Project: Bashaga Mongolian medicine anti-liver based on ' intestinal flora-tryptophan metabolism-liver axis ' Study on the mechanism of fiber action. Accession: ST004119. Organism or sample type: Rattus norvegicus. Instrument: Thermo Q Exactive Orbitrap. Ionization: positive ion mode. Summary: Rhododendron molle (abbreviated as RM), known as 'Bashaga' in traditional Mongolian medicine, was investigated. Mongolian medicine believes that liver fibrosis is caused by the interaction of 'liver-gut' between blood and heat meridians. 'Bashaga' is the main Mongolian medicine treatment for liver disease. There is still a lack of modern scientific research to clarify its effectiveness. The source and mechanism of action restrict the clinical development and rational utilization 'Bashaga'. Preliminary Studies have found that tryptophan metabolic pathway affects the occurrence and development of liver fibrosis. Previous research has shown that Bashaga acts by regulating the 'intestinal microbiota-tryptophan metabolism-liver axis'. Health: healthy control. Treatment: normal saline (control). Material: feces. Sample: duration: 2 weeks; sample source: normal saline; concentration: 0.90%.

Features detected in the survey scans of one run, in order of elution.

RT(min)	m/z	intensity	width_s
6.58	251.128	8.7e5	9
6.58	397.257	7.0e5	9
6.58	219.175	6.5e5	11
6.58	879.547	5.6e5	11
6.58	516.442	5.5e5	6
6.58	311.258	2.7e5	11
6.58	391.336	2.5e5	11
6.58	233.190	2.4e5	20
6.58	674.468	1.9e5	11
6.58	494.197	1.8e5	9
6.58	285.242	1.7e5	13
6.61	325.238	1.3e6	11
6.61	445.368	8.7e5	9
6.61	309.243	6.9e5	15
6.61	307.227	5.7e5	15
6.61	324.217	3.0e5	17
6.61	265.180	1.9e5	15
6.65	277.180	6.9e5	15
6.65	110.519	4.3e5	24
6.65	132.035	2.1e5	39
6.65	261.222	1.8e5	30
6.65	549.344	1.8e5	9
6.69	260.074	1.6e6	9
6.69	309.206	1.5e6	15
6.69	455.316	1.3e6	11
6.69	353.269	1.1e6	13
6.69	337.237	7.6e5	13
6.69	393.262	3.9e5	17
6.69	300.326	2.8e5	13
6.69	427.208	2.7e5	11
6.69	427.285	2.5e5	13
6.69	437.305	1.8e5	48
6.69	130.154	1.3e5	48
6.72	138.996	1.1e6	11
6.72	153.011	7.4e5	19
6.72	111.985	6.6e5	11
6.72	415.189	6.1e5	7
6.72	431.316	4.9e5	11
6.72	411.363	4.4e5	15
6.72	591.335	4.0e5	11
6.72	545.344	3.8e5	15
6.72	200.228	3.5e5	107
6.72	179.986	2.9e5	17
6.72	656.349	2.8e5	13
6.72	137.988	2.5e5	9
6.72	181.978	1.8e5	39
6.72	193.007	1.7e5	35
6.72	174.954	1.6e5	9
6.72	451.321	1.4e5	11
6.72	294.215	1.3e5	11
6.72	305.248	1.3e5	17
6.76	170.097	8.7e5	26
6.76	323.128	3.2e5	17
6.79	175.148	1.1e6	11
6.79	459.347	8.0e5	13
6.79	133.101	6.8e5	11
6.79	248.149	5.7e5	15
6.79	415.321	5.7e5	33
6.79	436.282	5.2e5	9
6.79	177.128	3.9e5	9
6.79	665.461	3.3e5	9
6.79	165.091	2.7e5	13
6.79	223.169	2.7e5	11
6.79	456.356	2.1e5	22
6.79	191.180	1.5e5	54
6.79	219.138	1.4e5	17
6.83	146.060	2.1e6	11
6.83	767.582	1.8e6	9
6.83	229.195	1.7e6	9
6.83	488.246	1.6e6	9
6.83	189.164	1.4e6	11
6.83	291.196	1.4e6	9
6.83	195.138	1.3e6	11
6.83	192.066	1.3e6	11
6.83	257.154	1.3e6	9
6.83	221.154	1.2e6	9
6.83	582.343	1.2e6	11
6.83	247.170	1.1e6	11
6.83	275.201	1.1e6	9
6.83	203.180	1.1e6	9
6.83	135.117	9.5e5	9
6.83	161.133	9.0e5	9
6.83	201.164	8.9e5	11
6.83	147.117	8.1e5	11
6.83	261.185	7.7e5	9
6.83	529.272	7.7e5	9
6.83	832.453	7.4e5	13
6.83	239.143	7.2e5	9
6.83	318.098	6.9e5	7
6.83	564.332	6.9e5	9
6.83	207.138	6.6e5	11
6.83	492.241	6.5e5	9
6.83	181.123	6.3e5	9
6.83	263.201	6.0e5	9
6.83	149.133	5.9e5	11
6.83	119.086	5.3e5	9
6.83	688.448	5.3e5	15
6.83	528.264	4.9e5	9
6.83	301.216	4.8e5	11
6.83	249.185	4.8e5	11
6.83	273.185	4.7e5	9
6.83	159.117	4.5e5	11
6.83	529.250	4.4e5	9
6.83	145.101	4.2e5	11
6.83	121.102	4.1e5	11
6.83	398.242	4.0e5	13
6.83	837.409	4.0e5	15
6.83	395.331	3.9e5	15
6.83	163.148	3.9e5	11
6.83	167.107	3.8e5	13
6.83	429.337	3.8e5	11
6.83	187.148	3.6e5	13
6.83	287.201	3.5e5	11
6.83	237.185	3.3e5	9
6.83	173.133	3.3e5	11
6.83	131.086	3.0e5	9
6.83	174.055	2.9e5	9
6.83	217.195	2.9e5	9
6.83	289.217	2.7e5	11
6.83	241.195	2.7e5	9
6.83	105.070	2.7e5	9
6.83	546.323	2.6e5	15
6.83	203.143	2.4e5	11
6.83	472.274	2.4e5	9
6.83	163.112	2.3e5	11
6.83	405.315	2.2e5	13
6.83	483.309	2.2e5	11
6.83	257.226	2.1e5	11
6.83	137.060	2.0e5	17
6.83	481.329	2.0e5	15
6.83	447.347	1.9e5	9
6.83	499.341	1.7e5	9
6.83	233.154	1.5e5	20
6.83	253.180	1.4e5	15
6.83	477.320	1.3e5	9
6.87	351.253	1.6e6	13
6.87	423.326	1.6e6	15
6.87	408.311	1.3e6	7
6.87	542.321	1.2e6	9
6.87	670.365	1.2e6	15
6.87	469.293	9.3e5	15
6.87	331.248	7.0e5	9
6.87	371.241	6.8e5	9
6.87	391.246	5.4e5	24
6.87	568.341	4.2e5	15
6.87	407.329	3.9e5	13
6.87	675.320	3.5e5	11
6.87	573.318	2.9e5	30
6.87	513.356	2.9e5	11
6.87	603.365	2.5e5	15
6.87	471.311	2.4e5	24
6.87	345.206	2.3e5	17
6.87	302.186	2.2e5	20
6.87	758.452	2.1e5	15
6.87	503.371	1.8e5	28
6.87	453.336	1.8e5	17
6.87	226.108	1.7e5	61
6.87	519.330	1.7e5	20
6.87	409.296	1.6e5	11
6.87	487.341	1.5e5	44
6.87	132.081	1.4e5	33
6.87	155.107	1.3e5	30
6.90	409.347	1.1e6	11
6.90	426.358	1.0e6	9
6.90	468.369	1.7e5	11
6.94	263.165	1.5e6	7
6.94	245.154	1.8e5	13
6.94	233.190	1.7e5	22
6.98	293.211	1.5e6	15
6.98	455.352	6.0e5	22
6.98	437.342	6.0e5	9
6.98	441.373	5.3e5	9
6.98	374.327	3.9e5	9
6.98	459.384	2.1e5	9
6.98	428.325	2.0e5	28
7.01	498.328	7.4e5	13
7.01	131.975	1.7e5	41
7.01	213.983	1.4e5	22
7.01	343.248	1.3e5	15
7.01	130.164	1.3e5	13
7.05	394.278	1.3e6	11
7.05	417.297	3.4e5	11
7.05	526.302	2.0e5	11
7.08	439.321	2.0e6	9
7.08	411.326	7.6e5	11
7.08	281.248	5.3e5	11
7.08	393.315	4.7e5	9
7.08	263.237	3.6e5	13
7.08	209.096	3.6e5	9
7.08	239.164	3.6e5	11
7.08	311.222	3.4e5	30
7.08	309.683	2.9e5	9
7.08	197.096	2.8e5	9
7.08	195.081	2.6e5	20
7.08	401.342	2.4e5	9
7.08	416.325	1.5e5	30
7.08	211.133	1.3e5	9
7.12	417.337	8.9e5	11
7.12	493.293	6.9e5	26
7.12	511.304	6.3e5	20
7.12	339.290	5.1e5	41
7.12	475.283	4.0e5	24
7.12	247.170	3.2e5	13
7.12	200.202	2.8e5	15
7.12	473.363	2.3e5	11
7.12	339.253	2.1e5	13
7.12	148.133	2.0e5	17
7.12	533.286	1.9e5	17
7.16	459.348	1.9e6	15
7.16	423.326	1.4e6	11
7.16	496.341	1.2e6	9
7.16	358.368	9.6e5	9
7.16	200.247	4.7e5	135
7.16	484.266	4.2e5	9
7.16	386.327	3.7e5	9
7.16	360.228	3.6e5	17
7.16	197.154	3.5e5	17
7.16	426.344	3.3e5	13
7.16	415.212	3.1e5	7
7.16	331.207	3.0e5	63
7.16	480.369	2.6e5	11
7.16	130.164	1.8e5	30
7.16	397.347	1.6e5	9
7.16	439.285	1.6e5	22
7.16	175.112	1.5e5	57
7.16	445.368	1.5e5	26
7.16	225.030	1.4e5	54
7.19	399.326	9.3e5	13
7.19	466.336	6.2e5	9
7.19	427.321	5.1e5	13
7.19	423.363	4.8e5	11
7.19	441.301	2.2e5	41
7.19	382.318	1.5e5	11
7.19	489.321	1.3e5	15
7.23	109.023	1.6e6	9
7.23	141.959	7.8e5	9
7.23	326.378	5.9e5	9
7.23	485.250	5.4e5	13
7.23	199.976	4.4e5	13
7.23	299.258	3.7e5	13
7.23	130.534	3.5e5	26
7.23	110.519	3.3e5	11
7.23	507.232	3.0e5	9
7.23	293.175	2.6e5	7
7.23	381.315	2.6e5	22
7.23	186.957	2.4e5	13
7.23	180.990	2.2e5	15
7.23	374.363	1.8e5	9
7.23	224.012	1.7e5	11
7.23	207.175	1.5e5	31
7.27	281.211	1.8e6	9
7.27	313.238	1.6e6	9
7.27	255.232	1.5e6	9
7.27	249.185	1.4e6	9
7.27	237.222	1.3e6	9
7.27	275.123	1.3e6	7
7.27	165.091	1.0e6	9
7.27	421.347	9.2e5	9
7.27	219.211	6.2e5	9
7.27	267.137	5.5e5	9
7.27	331.248	5.2e5	9
7.27	296.637	4.8e5	9
7.27	890.495	4.1e5	15
7.27	333.242	4.1e5	9
7.27	461.311	2.1e5	9
7.27	231.175	1.7e5	31
7.27	895.451	1.4e5	20
7.27	193.007	1.3e5	94
7.30	683.507	2.0e6	13
7.30	333.204	8.8e5	11
7.30	323.222	4.6e5	11
7.30	746.490	3.2e5	17
7.30	253.217	2.9e5	17
7.30	601.312	2.3e5	20
7.30	649.377	1.8e5	15
7.30	497.325	1.6e5	26
7.30	459.311	1.4e5	26
7.34	371.259	5.9e5	7
7.34	112.520	5.2e5	44
7.34	471.298	1.8e5	26
7.37	257.211	1.6e6	9
7.37	389.305	1.3e6	13
7.37	325.238	8.1e5	11
7.37	339.269	7.7e5	11
7.37	161.133	5.4e5	9
7.37	289.216	4.3e5	11
7.37	300.254	2.7e5	9
7.37	407.295	2.6e5	9
7.37	203.143	2.2e5	13
7.37	155.010	1.3e5	17
7.37	177.128	1.3e5	20
7.37	265.253	1.3e5	13
7.41	641.403	4.9e5	9
7.41	189.128	4.5e5	9
7.41	411.363	4.4e5	17
7.41	291.196	3.5e5	15
7.41	663.357	3.4e5	11
7.41	385.347	2.6e5	9
7.41	661.405	2.0e5	37
7.41	733.362	1.8e5	26
7.41	345.706	1.7e5	11
7.45	480.309	1.6e6	9
7.45	518.322	1.1e6	9
7.45	728.406	6.3e5	22
7.45	296.146	3.3e5	11
7.45	491.275	3.1e5	20
7.45	461.326	1.7e5	35
7.48	349.235	1.5e6	11
7.48	309.243	1.4e6	11
7.48	295.263	1.1e6	9
7.48	344.280	8.9e5	9
7.48	483.345	6.6e5	13
7.48	291.232	3.8e5	11
7.48	162.055	2.8e5	20
7.48	208.061	1.9e5	13
7.48	529.342	1.7e5	11
7.48	481.330	1.6e5	24
7.48	483.308	1.5e5	22
7.52	423.326	6.3e5	15
7.52	407.331	6.1e5	9
7.52	473.327	5.9e5	11
7.52	461.364	3.8e5	9
7.56	443.183	1.9e6	9
7.56	261.222	1.6e6	9
7.56	459.347	1.5e6	9
7.56	415.321	1.2e6	9
7.56	465.165	9.0e5	9
7.56	243.211	4.9e5	13
7.56	460.210	4.7e5	9
7.56	383.331	4.0e5	11
7.56	109.102	3.2e5	15
7.56	374.327	3.0e5	9
7.56	488.241	2.5e5	11
7.56	123.117	2.4e5	15
7.56	165.128	1.9e5	7
7.56	303.232	1.7e5	61
7.56	919.567	1.3e5	11
7.59	522.356	1.9e6	9
7.59	661.525	1.2e6	13
7.59	401.342	8.9e5	11
7.59	556.369	5.7e5	9
7.59	431.313	4.8e5	11
7.59	454.390	2.6e5	7
7.59	429.375	2.3e5	22
7.59	201.237	2.1e5	22
7.59	229.144	1.9e5	15
7.59	237.185	1.5e5	13
7.59	155.107	1.5e5	37
7.59	427.246	1.3e5	11
7.63	253.180	2.3e5	17
7.67	455.352	9.2e5	15
7.67	233.154	2.4e5	13
7.67	421.310	2.1e5	26
7.67	130.164	1.7e5	15
7.67	499.326	1.5e5	13
7.70	439.321	1.9e6	9
7.70	554.421	8.5e5	13
7.70	144.066	8.0e5	13
7.70	126.055	1.4e5	24
7.70	369.279	1.4e5	11
7.74	355.264	7.6e5	13
7.74	321.243	3.1e5	17
7.74	393.315	2.7e5	17
7.74	566.428	1.9e5	9
7.74	181.978	1.5e5	102
7.74	167.999	1.4e5	96
7.77	423.362	9.8e5	9
7.77	441.373	9.2e5	9
7.77	307.227	9.2e5	9
7.77	411.326	6.6e5	13
7.77	275.201	5.4e5	15
7.77	379.246	5.2e5	6
7.77	339.253	5.0e5	6
7.77	501.304	4.6e5	9
7.77	543.292	3.3e5	15
7.77	317.269	2.6e5	11
7.77	373.274	2.5e5	31
7.77	565.274	2.1e5	13
7.77	385.347	2.1e5	11
7.77	948.538	2.0e5	22
7.77	211.112	1.7e5	13
7.81	441.337	1.7e6	11
7.81	193.159	1.4e6	11
7.81	405.301	1.2e6	9
7.81	391.336	1.1e6	9
7.81	233.190	1.0e6	9
7.81	177.164	9.8e5	11
7.81	702.463	9.7e5	13
7.81	189.164	9.6e5	11
7.81	221.190	8.5e5	7
7.81	187.148	8.0e5	9
7.81	245.190	7.8e5	9
7.81	203.180	7.6e5	11
7.81	219.175	7.5e5	11
7.81	201.164	7.4e5	11
7.81	659.354	6.6e5	17
7.81	337.274	6.2e5	9
7.81	215.180	6.1e5	9
7.81	237.222	5.8e5	15
7.81	313.253	5.8e5	9
